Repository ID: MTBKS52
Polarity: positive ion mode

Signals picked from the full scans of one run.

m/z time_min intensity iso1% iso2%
321.088 2.43 1.2e1 - -
112.015 2.43 1.1e1 - -
114.969 2.44 1.0e1 - -
138.054 2.45 1.1e1 - -
141.956 2.47 3.6e1 - -
186.951 2.47 2.1e1 - -
111.020 2.49 1.8e1 - -
157.996 2.49 1.1e1 - -
171.024 2.51 3.0e1 - -
161.005 2.51 9.1e0 - -
350.996 2.52 5.6e1 - -
243.988 2.52 2.5e1 - -
452.156 2.55 1.7e1 - -
107.049 2.55 1.1e1 - -
103.052 2.56 2.7e1 - -
158.003 2.56 1.3e1 - -
111.979 2.57 1.2e1 - -
111.019 2.59 1.6e1 - -
128.951 2.60 4.7e1 - -
112.958 2.60 1.1e1 - -
113.963 2.60 4.9e1 - -
338.107 2.60 1.3e1 - -
141.958 2.61 4.6e1 - -
368.091 2.61 3.8e1 - -
114.971 2.62 1.5e1 - -
169.049 2.63 1.6e1 - -
186.956 2.66 3.2e1 - -
217.107 2.66 1.9e1 - -
123.043 2.66 1.5e1 - -
115.967 2.66 1.1e1 - -
165.053 2.67 2.1e1 - -
130.004 2.70 7.1e0 - -
404.140 2.71 5.1e1 - -
221.121 2.71 3.3e1 - -
186.952 2.73 2.7e1 - -
100.508 2.74 9.1e0 - -
130.965 2.76 4.5e1 - -
158.003 2.76 1.4e1 - -
139.016 2.76 1.0e1 - -
516.227 2.77 1.0e1 - -
112.957 2.78 1.1e1 - -
219.049 2.79 3.7e1 - -
182.976 2.82 8.1e0 - -
128.949 2.84 3.8e1 - -
258.879 2.85 7.4e0 - -
112.016 2.86 9.1e0 - -
111.015 2.89 1.9e1 - -
157.085 2.89 1.6e1 - -
156.968 2.90 1.1e1 - -
135.099 2.93 2.3e1 - -
243.131 2.93 2.2e1 - -
168.062 2.93 1.9e1 - -
112.013 2.98 7.1e0 - -
205.045 2.99 1.1e1 - -
128.954 3.02 4.1e1 - -
111.018 3.04 2.4e1 - -
186.955 3.05 2.8e1 11 -
158.003 3.05 1.9e1 - -
128.947 3.06 3.9e1 - -
145.932 3.07 1.7e1 - -
112.959 3.07 1.0e1 - -
110.014 3.07 8.0e0 - -
114.968 3.08 1.2e1 - -
253.110 3.09 2.1e1 - -
111.979 3.09 1.3e1 - -
156.968 3.09 8.1e0 - -
116.068 3.12 9.1e0 - -
157.082 3.13 2.7e1 - -
116.065 3.14 1.1e1 - -
117.934 3.14 9.1e0 - -
128.949 3.15 3.7e1 - -
154.971 3.16 8.1e0 - -
115.960 3.17 1.1e1 - -
100.507 3.18 9.0e0 - -
114.068 3.19 7.2e0 - -
128.952 3.20 4.1e1 - -
111.018 3.20 1.9e1 - -
159.956 3.20 8.1e0 - -
186.958 3.23 2.2e1 - -
787.175 3.23 9.1e0 - -
111.979 3.24 1.3e1 - -
110.013 3.24 1.0e1 - -
562.236 3.26 3.5e1 - -
157.998 3.27 1.7e1 - -
113.963 3.28 5.2e1 - -
186.955 3.31 3.2e1 - -
110.019 3.31 7.2e0 - -
112.014 3.32 1.2e1 - -
182.957 3.32 8.1e0 - -
730.152 3.35 2.5e1 - -
209.151 3.35 2.3e1 - -
145.928 3.36 1.6e1 - -
114.087 3.38 1.8e1 - -
143.958 3.38 1.5e1 - -
743.206 3.38 8.1e0 - -
599.153 3.40 2.0e1 - -
117.931 3.42 1.2e1 - -
115.959 3.42 9.7e0 - -
395.130 3.43 9.3e0 - -
382.149 3.44 9.1e0 - -
